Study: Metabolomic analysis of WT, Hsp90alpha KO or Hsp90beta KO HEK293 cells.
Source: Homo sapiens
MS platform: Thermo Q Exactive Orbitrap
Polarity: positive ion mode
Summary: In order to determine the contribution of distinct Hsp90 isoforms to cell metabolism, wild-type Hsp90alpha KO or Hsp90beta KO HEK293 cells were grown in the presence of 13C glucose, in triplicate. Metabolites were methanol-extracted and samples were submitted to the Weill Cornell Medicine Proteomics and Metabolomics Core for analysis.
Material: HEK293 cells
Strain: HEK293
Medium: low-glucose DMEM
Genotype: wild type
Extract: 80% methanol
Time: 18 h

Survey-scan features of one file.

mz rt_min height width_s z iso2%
83.060 0.25 1.5e6 9 - -
102.128 0.30 3.2e6 17 - -
81.045 0.39 1.5e6 21 - -
83.060 0.41 1.6e6 13 - -
83.060 0.54 1.7e6 19 - -
102.128 0.61 3.3e6 39 - -
81.045 0.70 1.5e6 19 - -
83.060 0.81 1.6e6 4 - -
81.045 0.81 1.5e6 8 - -
83.060 0.87 1.6e6 29 - -
81.045 0.90 1.5e6 19 - -
83.060 1.19 1.5e6 8 - -
81.045 1.19 1.4e6 8 - -
81.045 1.43 1.5e6 31 - -
102.128 1.61 3.1e6 28 - -
81.045 1.72 1.5e6 24 - -
83.060 1.76 3.9e6 10 - -
600.395 1.76 4.7e5 13 1 8
586.379 1.78 6.1e5 14 1 7
556.368 1.78 5.1e5 14 1 7
542.353 1.80 1.1e6 15 1 6
532.384 1.80 4.4e5 14 1 6
384.295 1.82 3.1e6 14 1 2
484.311 1.82 1.6e6 14 1 5
440.285 1.82 1.6e6 14 1 4
498.326 1.82 1.1e6 12 1 5
528.337 1.82 9.0e5 14 1 6
470.295 1.82 5.7e5 15 1 -
488.358 1.82 4.5e5 14 1 6
444.331 1.82 4.2e5 14 1 -
396.258 1.82 4.1e5 15 1 -
576.410 1.82 3.9e5 12 1 -
354.284 1.84 5.4e7 15 1 3
415.211 1.84 1.1e6 16 1 4
426.269 1.84 1.1e6 15 1 -
382.243 1.84 1.1e6 14 1 3
432.237 1.84 9.5e5 16 1 -
83.060 1.89 4.0e6 14 - -
338.217 1.89 4.2e5 14 1 -
404.206 1.91 4.8e5 15 1 -
298.222 1.99 4.0e5 11 1 -
81.045 2.05 1.6e6 15 - -
83.060 2.16 2.9e6 25 - -
81.045 2.22 1.6e6 40 - -
83.060 2.62 1.7e6 7 - -
83.060 2.69 1.9e6 17 - -
102.128 2.71 3.1e6 37 - -
114.091 2.73 6.6e6 22 1 -
267.145 2.88 2.2e6 11 1 1
124.087 2.93 1.3e6 78 - -
102.128 3.02 3.1e6 21 - -
125.071 3.02 7.9e5 238 - -
83.060 3.08 1.8e6 16 - -
298.096 3.22 1.4e6 47 1 6
102.128 3.24 3.2e6 7 - -
123.055 3.24 1.6e6 28 1 -
81.045 3.26 1.5e6 12 - -
83.060 3.28 1.9e6 16 - -
81.045 3.48 1.5e6 12 - -
167.093 3.50 7.2e5 26 1 2
81.045 3.66 1.5e6 24 - -
95.060 3.66 5.7e5 278 - -
102.128 3.74 3.1e6 31 - -
170.081 3.87 1.5e7 21 1 1
152.070 3.89 1.7e6 19 1 -
134.060 3.89 5.1e5 14 1 -
246.170 4.20 5.4e6 42 1 -
168.065 4.24 6.2e5 18 1 -
81.045 4.74 1.5e6 27 - -
83.060 4.83 2.5e6 5 - -
83.060 4.87 2.7e6 36 - -
232.154 4.92 1.3e7 25 1 25
128.953 5.16 3.7e5 44 - -
136.062 5.18 5.9e5 21 1 -
165.051 5.29 4.5e5 86 - -
102.128 5.37 3.6e6 46 1 -
114.066 5.44 1.2e7 16 1 -
136.048 5.44 1.4e6 17 1 -
227.125 5.44 6.7e5 12 1 -
81.045 5.50 1.4e6 46 - -
108.081 5.50 7.6e5 229 - -
158.117 5.61 6.4e5 6 - -
83.060 5.65 3.1e6 23 - -
128.953 5.67 4.7e5 11 - -
218.138 5.69 6.3e7 20 1 1
240.120 5.74 6.8e5 19 - -
158.117 5.76 1.3e6 17 1 -
83.060 5.90 2.5e6 12 - -
102.128 5.93 3.7e6 8 - -
124.087 5.93 7.3e5 95 - -
102.128 6.16 4.0e6 8 - -
178.086 6.19 7.0e5 18 1 -
102.128 6.34 4.4e6 13 1 -
80.049 6.34 3.9e5 49 1 -
118.086 6.36 4.5e5 44 - -
105.042 6.38 4.0e5 33 - -
262.164 6.40 8.3e5 16 1 -
102.128 6.44 4.6e6 7 - -
114.091 6.44 8.4e5 52 - -
234.077 6.44 5.6e5 34 - -
104.070 6.44 4.7e5 40 - -
105.042 6.44 4.4e5 6 - -
166.086 6.46 7.7e7 15 1 -
120.081 6.46 5.3e6 14 1 -
210.050 6.46 1.9e6 17 1 -
207.113 6.46 6.6e5 14 1 -
108.081 6.50 9.4e5 50 - -
118.086 6.50 5.0e5 7 - -
80.049 6.50 4.0e5 5 - -
74.096 6.52 6.3e5 12 - -
81.045 6.56 1.4e6 22 - -
165.051 6.56 6.9e5 78 - -
105.042 6.56 4.3e5 6 - -
86.096 6.60 5.1e6 6 - -
102.128 6.60 4.8e6 9 - -
83.060 6.60 3.1e6 14 - -
132.096 6.62 5.9e5 7 - -
204.132 6.62 4.4e5 15 - -
81.045 6.64 1.4e6 7 - -
226.105 6.64 5.2e5 17 1 22
105.042 6.64 4.7e5 7 - -
204.123 6.66 7.5e7 16 1 22
132.097 6.66 1.1e6 12 - -
173.128 6.68 1.6e6 13 1 -
133.099 6.68 4.8e5 12 - -
132.108 6.68 4.7e5 11 - -
102.128 6.70 5.1e6 10 - -
176.066 6.70 7.4e5 15 - -
87.100 6.70 4.3e5 14 - -
81.045 6.72 1.4e6 16 - -
342.169 6.72 7.2e5 13 1 -
74.096 6.72 6.9e5 13 - -
132.098 6.72 6.9e5 6 - -
95.060 6.72 4.8e5 35 - -
130.086 6.74 3.9e5 23 - -
204.134 6.74 3.8e5 15 - -
186.112 6.76 5.0e5 17 1 -
108.081 6.78 1.1e6 18 - -
80.049 6.78 5.0e5 30 - -
118.086 6.85 3.2e7 16 1 -
176.139 6.85 1.7e6 17 - -
114.091 6.85 8.8e5 13 - -
257.147 6.85 3.9e5 9 1 -
140.068 6.87 2.3e6 12 1 -
264.081 6.89 8.7e5 19 - -
119.090 6.93 1.2e6 5 1 -
81.045 6.95 1.2e6 4 - -
461.210 6.95 4.8e5 10 1 -
477.175 6.95 4.6e5 11 1 -
483.193 6.95 4.4e5 12 1 -
220.118 6.97 2.0e7 13 1 1
202.107 6.97 6.6e5 15 1 -
137.046 6.97 3.8e5 18 - -
242.099 6.99 1.4e7 16 1 1
74.096 7.01 6.5e5 16 - -
299.091 7.01 4.1e5 18 1 -
389.159 7.03 5.5e5 16 1 -
104.070 7.03 4.9e5 21 - -
248.149 7.03 4.5e5 16 - -
86.096 7.05 9.6e6 11 1 -
114.091 7.05 8.6e5 17 - -
132.102 7.07 1.4e8 17 1 -
133.105 7.07 9.7e6 17 1 1
212.095 7.07 1.3e6 157 - -
81.045 7.07 1.2e6 10 - -
342.169 7.07 8.5e5 12 1 -
176.066 7.07 6.5e5 18 - -
80.049 7.09 4.6e5 10 - -
271.096 7.09 4.2e5 19 1 -
108.081 7.11 1.1e6 8 - -
198.087 7.11 5.6e5 13 1 -
81.045 7.13 1.2e6 63 - -
86.096 7.15 8.2e6 9 - -
83.060 7.15 2.2e6 14 - -
133.099 7.17 4.4e5 12 - -
102.128 7.19 5.3e6 28 - -
74.096 7.19 7.4e5 20 - -
171.076 7.25 7.1e5 14 1 -
178.086 7.29 7.2e5 14 1 -
249.061 7.44 6.7e5 15 1 -
205.097 7.46 9.9e6 15 1 1
188.070 7.46 6.0e6 15 1 1
150.058 7.50 4.5e7 12 1 5
133.032 7.50 5.5e6 12 1 4
104.053 7.50 8.8e5 14 1 5
194.022 7.52 6.4e5 16 1 6
102.128 7.56 5.3e6 18 - -
74.096 7.56 7.2e5 28 - -
141.066 7.61 1.5e6 13 1 -
222.005 7.80 3.8e5 24 1 -
72.081 7.94 2.0e6 6 1 -
118.077 7.94 1.2e6 9 1 10
114.091 7.98 8.7e5 54 - -
118.078 8.00 5.4e6 5 1 2
312.122 8.00 4.5e5 12 - -
118.086 8.02 4.2e7 15 1 -
72.081 8.02 2.6e6 10 1 -
119.089 8.02 2.5e6 15 1 -
70.065 8.02 2.1e6 6 - -
80.049 8.02 5.3e5 62 - -
83.060 8.04 1.7e6 6 - -
74.096 8.04 8.1e5 15 - -
124.087 8.04 6.2e5 10 - -
116.074 8.06 7.6e5 18 - -
95.060 8.06 4.0e5 63 - -
108.081 8.08 1.4e6 140 - -
160.034 8.08 1.2e6 18 1 5
368.166 8.08 6.8e5 10 1 14
255.065 8.08 5.6e5 16 1 -
310.107 8.08 5.1e5 10 1 11
192.576 8.08 4.6e5 8 2 -
157.097 8.08 3.9e5 15 - -
116.071 8.10 1.6e8 16 1 5
117.074 8.10 1.1e7 16 - -
70.065 8.10 2.4e6 11 1 5
170.092 8.10 2.0e6 19 1 -
138.052 8.10 1.3e6 11 1 4
384.143 8.10 7.5e5 10 1 12
253.115 8.10 5.1e5 10 1 12
122.096 8.10 4.5e5 141 - -
192.074 8.10 4.3e5 11 - -
102.128 8.14 6.8e6 13 - -
116.076 8.14 4.4e5 17 1 -
81.045 8.19 1.1e6 6 - -
398.123 8.19 6.8e5 10 1 11
74.096 8.21 7.8e5 5 - -
141.066 8.21 7.5e5 5 - -
324.086 8.25 4.5e5 12 1 6
102.128 8.27 6.3e6 7 - -
81.045 8.27 1.1e6 14 - -
95.060 8.27 4.1e5 166 - -
141.066 8.29 1.0e6 12 1 -
174.014 8.31 7.6e5 16 1 -
303.056 8.33 4.7e5 15 1 -
80.049 8.43 5.1e5 16 - -
162.105 8.49 4.3e5 6 - -
182.048 8.49 4.1e5 20 1 -
74.096 8.52 8.6e5 21 - -
83.060 8.54 2.3e6 41 - -
144.102 8.54 3.8e5 5 - -
162.112 8.56 6.9e7 15 1 1
160.133 8.56 5.3e6 13 1 1
132.102 8.56 1.5e6 58 - -
184.094 8.56 5.0e5 13 1 -
117.074 8.56 4.2e5 11 - -
74.096 8.58 8.8e5 12 - -
211.069 8.58 5.4e5 26 1 -
146.117 8.60 1.4e7 13 1 -
104.107 8.60 1.2e7 10 1 -
147.121 8.60 1.1e6 13 1 -
265.111 8.62 4.0e6 12 1 5
104.107 8.64 1.3e7 6 1 -
147.044 8.64 5.2e5 5 - -
122.081 8.66 1.7e6 17 1 -
165.051 8.66 1.1e6 126 1 -
226.045 8.66 1.0e6 20 - -
206.077 8.66 5.8e5 70 1 -
144.102 8.68 9.3e5 12 1 7
165.054 8.70 4.4e6 15 1 -
234.077 8.70 6.7e5 50 1 4
123.044 8.70 6.6e5 15 1 -
105.042 8.70 4.6e5 130 - -
182.081 8.72 4.1e7 16 1 -
136.076 8.72 4.9e6 15 1 -
222.055 8.72 1.6e6 71 1 -
147.044 8.72 5.9e5 10 1 -
367.081 8.72 5.6e5 12 1 -
86.096 8.74 2.3e6 10 - -
173.092 8.74 5.7e5 12 1 -
102.128 8.76 6.2e6 15 - -
130.159 8.76 4.3e6 85 - -
192.024 8.76 1.2e6 32 1 -
74.096 8.76 8.3e5 20 - -
100.112 8.78 6.8e5 15 1 -
165.051 8.82 1.2e6 34 - -
241.049 8.82 6.3e5 45 - -
86.096 8.84 5.2e6 14 1 -
102.128 8.86 6.1e6 6 - -
181.028 8.86 3.2e6 189 1 -
139.050 8.88 6.0e5 15 1 -
222.005 8.93 3.7e5 53 1 -
170.092 8.95 1.3e6 15 - -
157.061 8.99 5.9e5 14 1 -
104.071 9.01 1.1e6 38 1 -
175.108 9.01 5.3e5 13 1 -
205.068 9.12 4.9e5 18 1 -
74.096 9.16 7.7e5 15 - -
127.050 9.18 6.4e5 14 1 -
385.128 9.21 2.4e6 17 1 7
390.145 9.21 4.5e5 17 1 5
407.110 9.23 5.8e5 17 1 8
83.060 9.27 1.4e6 5 - -
166.053 9.33 7.3e6 14 1 4
188.035 9.33 2.5e6 13 1 4
210.017 9.33 6.8e5 14 1 4
80.049 9.44 5.3e5 52 - -
74.096 9.46 8.0e5 14 - -
83.060 9.48 2.1e6 13 - -
132.067 9.52 4.5e6 16 1 -
280.092 9.52 1.3e6 10 1 -
176.041 9.52 6.1e5 9 - -
90.055 9.52 5.9e5 7 - -
136.048 9.54 1.4e6 25 1 6
258.110 9.58 6.0e6 15 1 2
416.197 9.58 1.2e6 17 - -
133.074 9.60 3.4e6 6 - -
389.179 9.60 8.2e5 13 1 -
261.120 9.60 4.2e5 16 - -
120.065 9.62 1.9e6 5 - -
90.055 9.62 1.2e6 6 - -
81.045 9.62 1.1e6 14 - -
525.285 9.64 3.9e6 11 1 4
108.081 9.64 1.4e6 19 - -
656.354 9.64 7.2e5 10 1 -
809.405 9.64 6.5e5 11 1 -
787.423 9.64 4.2e5 10 1 -
132.101 9.66 9.3e5 6 - -
678.336 9.66 6.8e5 13 1 -
394.215 9.66 4.4e5 11 1 -
547.268 9.68 6.1e5 14 1 -
83.060 9.70 2.5e6 20 - -
263.146 9.72 4.0e7 16 1 1
133.074 9.72 3.9e6 7 1 -
264.143 9.72 9.0e5 14 - -
74.096 9.72 8.8e5 23 - -
114.066 9.72 5.6e5 24 - -
132.077 9.74 3.5e8 24 1 -
133.080 9.74 1.6e7 24 1 1
90.055 9.74 6.6e6 6 - -
285.128 9.74 2.2e6 19 1 -
154.059 9.78 4.8e6 26 1 -
133.074 9.78 3.9e6 10 - -
132.081 9.78 2.7e6 23 - -
74.060 9.78 2.3e6 10 - -
260.135 9.78 8.7e5 11 1 -
132.102 9.80 1.1e6 142 - -
161.092 9.80 5.2e5 12 - -
132.093 9.80 4.4e5 7 - -
145.984 9.80 4.2e5 11 - -
170.032 9.80 4.2e5 17 - -
132.060 9.80 4.1e5 7 - -
120.065 9.82 6.5e7 14 1 1
129.066 9.82 1.2e7 14 1 -
287.146 9.82 5.8e5 13 - -
90.055 9.84 1.2e7 14 1 1
102.128 9.84 7.1e6 66 - -
102.055 9.84 4.0e6 8 1 -
132.072 9.84 1.6e6 11 - -
396.128 9.84 5.5e5 10 1 -
156.070 9.84 4.7e5 7 - -
157.080 9.86 4.4e6 16 1 -
178.058 9.86 3.6e6 11 1 -
93.065 9.86 1.5e6 8 - -
110.071 9.86 1.5e6 7 1 -
108.081 9.86 1.3e6 11 - -
164.029 9.86 1.0e6 11 - -
200.040 9.86 6.8e5 8 - -
156.077 9.88 6.8e7 16 1 -
81.045 9.88 1.0e6 13 - -
157.074 9.88 7.7e5 14 - -
74.060 9.90 2.3e6 12 1 -
291.021 9.92 4.5e5 7 - -
102.055 9.94 2.8e6 8 - -
146.092 9.94 2.4e6 7 1 -
269.039 9.94 1.7e6 10 1 -
147.076 9.96 8.6e5 4 - -
247.057 9.98 2.7e6 11 1 -
344.088 9.98 1.6e6 7 1 5
356.077 9.98 7.1e5 7 1 3
196.073 9.98 4.9e5 14 1 -
365.105 10.00 1.9e6 8 1 3
110.027 10.02 1.1e7 12 1 4
322.106 10.02 5.8e6 10 1 5
92.016 10.02 4.5e5 10 - -
235.041 10.04 1.2e6 8 - -
128.018 10.04 9.2e5 5 - -
81.045 10.06 1.0e6 48 - -
485.071 10.06 6.6e5 8 1 16
245.080 10.06 4.5e5 18 1 -
132.067 10.06 4.2e5 6 - -
130.159 10.08 4.6e6 37 - -
610.085 10.08 4.7e5 7 1 26
83.060 10.10 2.2e6 28 - -
143.048 10.12 3.0e6 6 - -
74.096 10.12 1.0e6 46 - -
125.071 10.12 7.2e5 132 - -
167.048 10.14 5.8e6 13 1 -
349.117 10.14 1.2e6 8 1 -
101.071 10.14 1.1e6 4 1 -
124.087 10.14 8.1e5 327 - -
127.021 10.14 6.8e5 13 - -
229.118 10.14 3.8e5 20 - -
126.022 10.16 8.9e7 13 1 4
251.123 10.16 9.4e5 7 - -
361.182 10.16 9.2e5 11 1 -
647.134 10.16 7.0e5 8 1 17
772.148 10.16 4.5e5 8 1 34
897.163 10.16 3.8e5 6 1 31
84.044 10.18 5.4e6 5 - -
130.159 10.18 4.8e6 15 - -
